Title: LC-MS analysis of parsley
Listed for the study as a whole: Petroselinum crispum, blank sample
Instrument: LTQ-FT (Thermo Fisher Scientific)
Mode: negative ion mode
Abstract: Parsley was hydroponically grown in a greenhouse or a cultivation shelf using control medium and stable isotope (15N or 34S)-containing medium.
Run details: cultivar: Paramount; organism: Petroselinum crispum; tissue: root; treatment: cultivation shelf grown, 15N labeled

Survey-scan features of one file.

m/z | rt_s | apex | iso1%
1144.364 | 2748 | 1.8e4 | -
983.343 | 2748 | 1.5e4 | -
789.664 | 2748 | 1.3e4 | -
708.063 | 2748 | 1.3e4 | -
692.183 | 2748 | 1.2e4 | -
677.132 | 2748 | 1.2e4 | -
1146.278 | 2748 | 1.2e4 | -
429.140 | 2750 | 6.9e4 | 22
489.198 | 2750 | 2.7e4 | -
781.221 | 2750 | 2.1e4 | -
1007.343 | 2750 | 1.8e4 | 56
709.071 | 2750 | 1.4e4 | -
1175.349 | 2752 | 2.2e4 | 60
607.297 | 2754 | 3.6e4 | 29
781.183 | 2754 | 1.8e4 | 54
801.262 | 2754 | 1.6e4 | -
529.099 | 2754 | 1.4e4 | -
565.193 | 2754 | 1.2e4 | -
829.257 | 2756 | 2.3e4 | 38
585.198 | 2759 | 1.2e4 | -
1021.285 | 2761 | 6.8e4 | 56
413.145 | 2761 | 3.6e4 | 22
459.151 | 2761 | 2.5e4 | -
1142.298 | 2761 | 1.7e4 | 89
463.255 | 2761 | 1.2e4 | -
717.240 | 2761 | 1.2e4 | -
860.221 | 2763 | 3.2e4 | 70
457.135 | 2763 | 1.5e4 | -
593.209 | 2765 | 4.8e4 | 28
1051.297 | 2765 | 3.3e4 | 47
1069.359 | 2765 | 2.4e4 | 67
469.135 | 2765 | 1.5e4 | -
629.128 | 2768 | 3.0e4 | -
1172.811 | 2768 | 1.1e4 | -
723.190 | 2770 | 5.2e4 | 32
727.172 | 2770 | 3.8e4 | 28
657.141 | 2770 | 2.1e4 | 41
1297.443 | 2770 | 2.1e4 | 61
1223.289 | 2770 | 1.5e4 | 56
885.236 | 2772 | 2.0e4 | -
1281.390 | 2772 | 1.4e4 | -
929.309 | 2772 | 1.3e4 | -
619.167 | 2774 | 4.1e4 | 27
601.178 | 2774 | 2.9e4 | 29
695.219 | 2774 | 2.5e4 | 36
181.071 | 2777 | 1.6e4 | -
507.209 | 2777 | 1.1e4 | -
489.198 | 2779 | 3.0e4 | 26
727.224 | 2779 | 2.9e4 | 39
1083.349 | 2779 | 2.1e4 | 50
497.224 | 2779 | 1.7e4 | -
605.188 | 2779 | 1.6e4 | 38
561.160 | 2781 | 1.6e4 | 20
485.167 | 2781 | 1.2e4 | -
657.219 | 2785 | 4.9e4 | 35
811.194 | 2785 | 2.8e4 | 36
665.136 | 2785 | 2.5e4 | 32
875.289 | 2785 | 1.4e4 | -
505.229 | 2790 | 2.0e4 | 39
614.205 | 2790 | 1.9e4 | -
963.316 | 2790 | 1.7e4 | 75
721.198 | 2790 | 1.7e4 | 45
552.784 | 2790 | 1.5e4 | -
979.316 | 2790 | 1.4e4 | 58
557.224 | 2790 | 1.2e4 | -
325.039 | 2792 | 2.7e4 | 25
821.252 | 2792 | 2.3e4 | 38
723.191 | 2794 | 5.9e4 | 41
1251.382 | 2794 | 5.2e4 | 78
733.235 | 2794 | 4.5e4 | 37
817.270 | 2794 | 4.5e4 | 39
750.226 | 2794 | 3.6e4 | 22
1295.371 | 2794 | 3.2e4 | 59
919.198 | 2794 | 3.1e4 | 58
639.137 | 2794 | 2.2e4 | 58
593.138 | 2794 | 2.0e4 | -
614.184 | 2794 | 1.7e4 | -
755.217 | 2794 | 1.4e4 | -
137.449 | 2794 | 1.3e4 | -
507.151 | 2794 | 1.1e4 | -
727.172 | 2797 | 4.1e4 | 41
1203.308 | 2797 | 3.5e4 | -
657.142 | 2797 | 2.5e4 | 39
690.980 | 2797 | 1.8e4 | -
687.205 | 2797 | 1.7e4 | -
1317.352 | 2797 | 1.6e4 | 67
687.195 | 2797 | 1.3e4 | -
789.688 | 2797 | 1.3e4 | -
1105.550 | 2797 | 1.1e4 | -
1073.375 | 2799 | 5.2e4 | 50
629.128 | 2799 | 4.0e4 | 30
1167.453 | 2799 | 1.8e4 | 69
693.076 | 2799 | 1.5e4 | -
973.228 | 2799 | 1.4e4 | 71
981.233 | 2801 | 1.9e4 | 51
589.120 | 2803 | 1.9e4 | 25
983.249 | 2803 | 1.7e4 | 62
595.167 | 2805 | 6.5e4 | 29
589.177 | 2805 | 3.2e4 | 29
387.072 | 2805 | 1.6e4 | -
